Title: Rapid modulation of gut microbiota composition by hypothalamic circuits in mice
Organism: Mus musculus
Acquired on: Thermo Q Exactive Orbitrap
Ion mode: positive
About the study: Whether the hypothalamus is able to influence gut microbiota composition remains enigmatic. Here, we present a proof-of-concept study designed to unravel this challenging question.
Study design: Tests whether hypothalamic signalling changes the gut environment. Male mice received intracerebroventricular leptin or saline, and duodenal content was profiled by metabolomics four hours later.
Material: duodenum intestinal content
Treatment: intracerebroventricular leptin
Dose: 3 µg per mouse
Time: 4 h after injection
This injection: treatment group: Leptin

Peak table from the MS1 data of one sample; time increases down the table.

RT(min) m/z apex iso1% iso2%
7.09 358.222 9.2e5 - -
7.09 174.124 7.7e5 5 -
7.09 443.322 4.5e5 - -
7.09 455.322 3.5e5 - -
7.09 100.112 2.8e5 - -
7.09 85.084 2.5e5 - -
7.09 170.081 1.4e5 - -
7.09 167.154 1.2e5 - -
7.09 172.133 1.2e5 - -
7.09 547.304 9.7e4 - -
7.09 167.118 9.5e4 - -
7.09 200.164 8.5e4 - -
7.09 185.165 7.0e4 - -
7.09 471.256 5.6e4 - -
7.09 92.037 5.4e4 - -
7.09 166.072 5.0e4 - -
7.14 84.057 1.5e6 6 -
7.14 203.139 6.2e5 - -
7.14 785.580 5.4e5 - -
7.14 72.081 5.2e5 - -
7.14 233.152 5.1e5 - -
7.14 549.320 4.7e5 35 -
7.14 173.081 4.2e5 - -
7.14 85.027 2.2e5 - -
7.14 302.196 2.2e5 - -
7.14 489.307 1.6e5 - -
7.14 288.155 1.5e5 - -
7.14 135.092 1.5e5 - -
7.14 61.029 1.5e5 - -
7.14 428.250 1.4e5 - -
7.14 386.203 1.3e5 - -
7.14 159.124 6.9e4 - -
7.14 115.063 6.9e4 - -
7.14 881.591 6.2e4 - -
7.14 355.284 6.2e4 - -
7.14 256.263 5.3e4 - -
7.14 175.108 5.0e4 - -
7.14 156.065 4.9e4 - -
7.20 144.102 1.1e6 7 -
7.20 332.243 8.4e5 - -
7.20 146.092 7.6e5 - -
7.20 376.225 7.4e5 18 -
7.20 558.233 6.9e5 - -
7.20 88.076 6.5e5 - -
7.20 202.144 5.3e5 - -
7.20 83.080 4.7e5 - -
7.20 356.206 2.6e5 - -
7.20 402.284 2.3e5 - -
7.20 173.092 1.8e5 - -
7.20 127.050 7.1e4 - -
7.25 441.307 1.2e6 23 -
7.25 836.543 1.0e6 44 -
7.25 70.065 5.7e5 - -
7.25 429.307 3.1e5 28 -
7.25 186.149 2.8e5 - -
7.25 473.278 2.5e5 - -
7.25 270.133 2.0e5 - -
7.25 515.282 1.9e5 - -
7.25 369.351 1.1e5 - -
7.25 388.253 1.1e5 - -
7.25 199.180 9.5e4 - -
7.25 166.105 8.8e4 - -
7.25 202.090 8.2e4 - -
7.25 112.112 8.2e4 - -
7.25 532.293 8.1e4 - -
7.25 194.092 7.7e4 - -
7.25 227.175 7.5e4 - -
7.25 121.065 5.9e4 - -
7.25 294.227 5.7e4 - -
7.25 213.123 5.0e4 - -
7.25 126.091 4.8e4 - -
7.25 476.307 4.5e4 - -
7.25 326.305 4.3e4 - -
7.31 350.101 9.9e5 - -
7.31 514.160 8.8e5 - -
7.31 158.096 4.3e5 - -
7.31 104.107 4.3e5 - -
7.31 230.138 2.6e5 - -
7.31 814.552 2.5e5 43 -
7.31 247.165 2.2e5 - -
7.31 131.162 1.5e5 - -
7.31 344.227 1.2e5 - -
7.31 143.081 1.1e5 - -
7.31 400.218 9.9e4 - -
7.31 224.128 3.3e4 - -
7.36 475.291 3.7e5 - -
7.36 264.126 1.1e5 - -
7.36 226.118 1.1e5 - -
7.36 786.525 7.4e4 - -
7.36 170.092 5.8e4 - -
7.36 130.533 5.8e4 - -
7.36 123.100 4.5e4 - -
7.42 378.238 1.2e6 18 -
7.42 102.066 1.1e6 4 -
7.42 118.123 8.4e5 - -
7.42 72.081 5.7e5 - -
7.42 112.050 5.5e5 - -
7.42 130.050 3.6e5 - -
7.42 120.081 3.0e5 - -
7.42 220.108 2.8e5 - -
7.42 174.149 2.3e5 - -
7.42 269.107 2.0e5 - -
7.42 61.029 1.5e5 - -
7.42 760.511 1.1e5 - -
7.42 228.196 1.1e5 - -
7.42 213.160 1.0e5 - -
7.42 155.081 9.3e4 - -
7.42 179.064 8.0e4 - -
7.42 170.117 7.6e4 - -
7.42 182.154 7.1e4 - -
7.42 131.118 6.5e4 - -
7.42 220.100 5.6e4 - -
7.42 181.072 5.4e4 - -
7.42 239.149 5.2e4 - -
7.47 148.043 1.2e6 - -
7.47 505.192 8.1e5 29 -
7.47 162.058 5.1e5 - -
7.47 115.095 3.3e5 - -
7.47 235.111 2.9e5 - -
7.47 187.108 1.5e5 - -
7.47 410.210 1.5e5 - -
7.47 81.042 1.3e5 - -
7.47 113.034 1.2e5 - -
7.47 99.092 1.1e5 - -
7.47 210.112 1.1e5 - -
7.47 169.133 9.6e4 - -
7.47 528.375 8.5e4 - -
7.47 62.037 6.5e4 - -
7.47 115.050 6.1e4 - -
7.47 95.057 5.8e4 - -
7.47 140.070 5.4e4 - -
7.47 525.303 4.9e4 - -
7.47 166.097 3.6e4 - -
7.52 222.097 1.1e6 - -
7.52 204.086 7.5e5 - -
7.52 428.213 3.7e5 - -
7.52 316.284 2.5e5 - -
7.52 126.055 1.4e5 - -
7.52 168.123 6.5e4 - -
7.52 241.154 6.4e4 - -
7.58 90.055 1.2e6 - -
7.58 151.087 9.4e5 - -
7.58 279.079 6.7e5 14 -
7.58 549.320 6.7e5 31 -
7.58 494.360 6.4e5 - -
7.58 215.139 2.5e5 - -
7.58 148.097 2.2e5 - -
7.58 152.071 1.5e5 - -
7.58 110.522 8.3e4 - -
7.58 120.102 8.3e4 - -
7.58 318.227 6.5e4 - -
7.58 81.025 6.1e4 - -
7.63 86.096 1.5e6 - -
7.63 362.209 9.1e5 15 -
7.63 374.253 9.0e5 - -
7.63 586.359 7.9e5 36 -
7.63 73.076 6.0e5 - -
7.63 221.095 4.9e5 - -
7.63 83.040 4.7e5 - -
7.63 342.191 3.6e5 - -
7.63 330.191 2.6e5 - -
7.63 76.039 2.3e5 - -
7.63 514.359 2.2e5 - -
7.63 540.375 1.5e5 - -
7.63 128.071 1.3e5 - -
7.63 792.555 1.2e5 - -
7.63 129.102 9.5e4 - -
7.63 106.052 8.6e4 - -
7.63 500.344 8.4e4 - -
7.63 122.060 6.9e4 - -
7.63 154.097 5.6e4 - -
7.63 222.149 5.3e4 - -
7.69 304.211 1.5e6 - -
7.69 88.076 9.4e5 - -
7.69 116.071 8.2e5 - -
7.69 415.291 6.4e5 - -
7.69 439.290 6.2e5 - -
7.69 122.096 5.3e5 - -
7.69 304.102 4.5e5 - -
7.69 60.081 2.8e5 - -
7.69 86.060 2.7e5 - -
7.69 604.316 2.4e5 37 -
7.69 85.028 2.0e5 - -
7.69 195.123 1.9e5 - -
7.69 142.026 1.8e5 - -
7.69 124.076 1.5e5 - -
7.69 125.071 1.4e5 - -
7.69 113.071 1.1e5 - -
7.69 139.123 1.1e5 - -
7.69 300.201 9.5e4 - -
7.69 158.117 8.4e4 - -
7.69 332.217 6.9e4 - -
7.69 111.092 6.3e4 - -
7.69 117.066 4.1e4 - -
7.69 138.066 3.2e4 - -
7.74 318.181 1.3e6 - -
7.74 60.045 9.7e5 - -
7.74 88.039 5.0e5 - -
7.74 83.081 4.7e5 - -
7.74 219.136 3.3e5 - -
7.74 159.065 3.2e5 - -
7.74 194.048 2.7e5 - -
7.74 85.028 2.7e5 - -
7.74 473.275 2.6e5 43 -
7.74 225.098 1.7e5 - -
7.74 491.233 1.4e5 - -
7.74 69.045 9.7e4 - -
7.74 103.955 9.5e4 - -
7.74 110.060 9.0e4 - -
7.74 132.077 7.9e4 - -
7.74 153.066 7.9e4 - -
7.74 566.437 6.7e4 - -
7.74 76.076 6.3e4 - -
7.74 137.065 5.5e4 - -
7.74 105.953 5.2e4 - -
7.80 316.223 1.5e6 16 -
7.80 263.142 1.2e6 - -
7.80 188.128 1.2e6 - -
7.80 204.123 4.3e5 - -
7.80 413.275 4.2e5 - -
7.80 348.194 2.1e5 - -
7.80 288.180 1.6e5 - -
7.80 141.102 1.5e5 - -
7.80 150.058 1.4e5 - -
7.80 153.102 8.2e4 - -
7.80 109.022 6.9e4 - -
7.85 495.296 8.9e5 29 -
7.85 435.260 7.4e5 - -
7.85 146.117 7.2e5 - -
7.85 72.081 6.1e5 - -
7.85 67.042 5.4e5 - -
7.85 101.060 5.2e5 - -
7.85 233.149 5.2e5 - -
7.85 360.194 4.6e5 - -
7.85 60.081 4.4e5 - -
7.85 394.179 4.0e5 - -
7.85 130.109 3.9e5 - -
7.85 222.097 3.7e5 - -
7.85 70.065 3.5e5 - -
7.85 171.149 2.7e5 - -
7.85 230.152 2.5e5 - -
7.85 86.096 2.2e5 - -
7.85 101.071 1.8e5 - -
7.85 131.090 1.7e5 - -
7.85 371.326 1.6e5 - -
7.85 459.263 1.6e5 - -
7.85 145.133 1.3e5 - -
7.85 151.096 1.2e5 - -
7.85 447.262 1.1e5 - -
7.85 152.050 1.1e5 - -
7.85 97.076 9.9e4 - -
7.85 186.076 9.8e4 - -
7.85 96.044 9.5e4 - -
7.85 124.087 8.6e4 - -
7.85 181.988 7.3e4 - -
7.85 89.071 6.1e4 - -
7.85 117.102 5.5e4 - -
7.85 282.279 5.1e4 - -
7.85 141.066 4.4e4 - -
7.90 160.139 1.7e6 - -
7.90 758.569 1.3e6 44 -
7.90 182.985 9.5e5 - -
7.90 206.044 8.0e5 - -
7.90 64.016 5.2e5 - -
7.90 160.122 5.1e5 - -
7.90 343.295 4.7e5 - -
7.90 122.027 3.2e5 - -
7.90 427.291 2.7e5 - -
7.90 115.087 2.6e5 - -
7.90 66.034 2.3e5 - -
7.90 449.276 1.9e5 - -
7.90 127.087 1.7e5 - -
7.90 136.076 1.7e5 - -
7.90 102.128 1.6e5 - -
7.90 194.117 1.6e5 - -
7.90 171.113 1.3e5 - -
7.90 111.055 1.3e5 - -
7.90 88.112 1.2e5 - -
7.90 126.066 1.2e5 - -
7.90 274.176 1.1e5 - -
7.90 201.123 9.8e4 - -
7.90 96.057 9.2e4 - -
7.90 130.061 8.5e4 - -
7.90 145.108 8.2e4 - -
7.90 111.020 7.8e4 - -
7.90 75.055 7.5e4 - -
7.90 157.097 7.4e4 - -
7.90 83.049 7.2e4 - -
7.90 109.076 6.4e4 - -
7.90 80.037 5.7e4 - -
7.90 83.045 4.9e4 - -
7.96 316.175 1.5e6 - -
7.96 110.020 9.6e5 - -
7.96 401.275 6.0e5 - -
7.96 141.113 4.5e5 - -
7.96 425.275 4.2e5 - -
7.96 105.042 3.7e5 - -
7.96 160.081 3.4e5 - -
7.96 120.081 3.3e5 - -
7.96 138.091 3.2e5 - -
7.96 128.082 3.0e5 - -
7.96 79.990 2.2e5 - -
7.96 433.246 1.7e5 - -
7.96 197.001 1.1e5 - -
7.96 121.065 1.0e5 - -
7.96 124.100 9.6e4 - -
7.96 155.118 9.0e4 - -
7.96 83.070 8.8e4 - -
7.96 89.507 8.2e4 - -
7.96 112.076 7.6e4 - -
7.96 125.107 7.4e4 - -
7.96 195.088 6.9e4 - -
7.96 138.995 6.4e4 - -
7.96 107.060 5.0e4 - -
7.96 61.041 4.7e4 - -
8.01 512.344 3.7e5 - -
8.01 174.127 1.8e5 - -
8.01 350.207 1.7e5 - -
8.01 445.302 1.6e5 - -
8.01 139.086 1.2e5 - -
8.01 83.068 1.1e5 - -
8.01 146.081 1.0e5 - -
8.01 185.128 1.0e5 - -
8.01 103.095 9.8e4 - -
8.01 67.029 9.6e4 - -
8.01 184.985 9.2e4 - -
8.01 134.081 8.6e4 - -
8.01 212.149 8.4e4 - -
8.01 377.324 4.5e4 - -
8.07 104.071 1.2e6 - -
8.07 792.588 6.1e5 48 -
8.07 334.179 2.6e5 - -
8.07 408.249 1.5e5 - -
8.07 224.011 1.2e5 - -
8.07 324.289 7.8e4 - -
8.12 794.604 6.1e5 51 -
8.12 86.950 5.8e5 - -
8.12 413.275 4.0e5 - -
8.18 768.552 3.1e5 - -
8.23 768.586 1.4e6 43 11
8.23 217.154 6.9e5 - -
8.23 387.260 3.5e5 - -
8.23 140.082 1.0e5 - -
8.23 83.068 6.3e4 - -
8.29 399.260 3.4e5 - -
8.29 184.065 1.0e5 - -
8.35 772.584 1.3e6 49 -
8.35 144.081 9.9e5 - -
8.35 800.615 5.0e5 - -
8.35 184.072 1.4e5 - -
8.40 295.165 6.8e5 - -
8.40 732.553 6.3e5 - -
8.40 346.233 5.2e5 - -
8.40 84.283 4.7e5 - -
8.46 215.139 1.4e6 - -
8.46 336.191 6.4e5 - -
8.46 104.097 6.3e5 - -
8.46 290.159 4.3e5 - -
8.46 204.112 4.0e5 - -
8.46 374.228 2.7e5 - -
8.46 76.076 2.2e5 - -
8.46 533.325 2.0e5 - -
8.51 442.265 4.5e5 - -
8.51 530.297 4.2e5 - -
8.56 92.002 1.5e6 - -
8.56 263.138 1.3e6 20 -
8.56 373.244 1.3e6 - -
8.56 82.048 9.3e5 - -
8.56 83.063 7.6e5 - -
8.56 138.122 6.6e5 - -
8.56 359.228 6.3e5 - -
8.56 320.163 5.1e5 - -
8.56 429.270 4.5e5 - -
8.56 360.212 3.5e5 - -
8.61 240.101 1.5e6 - -
8.61 288.191 1.4e6 - -
8.61 104.101 1.3e6 - -
8.61 385.244 7.1e5 - -
8.61 67.042 6.0e5 - -
8.61 425.275 3.7e5 - -
8.61 85.028 2.9e5 - -
8.61 82.052 1.3e5 - -
8.67 811.668 1.4e6 52 -
8.67 74.096 1.2e6 - -
8.67 144.982 1.1e6 - -
8.67 326.207 3.7e5 - -
8.67 112.050 3.6e5 - -
8.72 83.062 1.4e6 - -
8.72 312.191 1.4e6 16 -
8.72 247.111 1.2e6 - -
8.72 470.297 1.2e6 - -
8.72 61.040 1.2e6 - -
8.72 759.635 8.5e5 44 -
8.72 146.980 6.6e5 - -
8.72 785.652 6.2e5 50 -
8.72 787.665 3.5e5 38 -
8.72 246.133 2.4e5 - -
8.72 126.066 2.3e5 - -
8.72 129.105 1.4e5 - -
8.72 445.265 1.4e5 - -
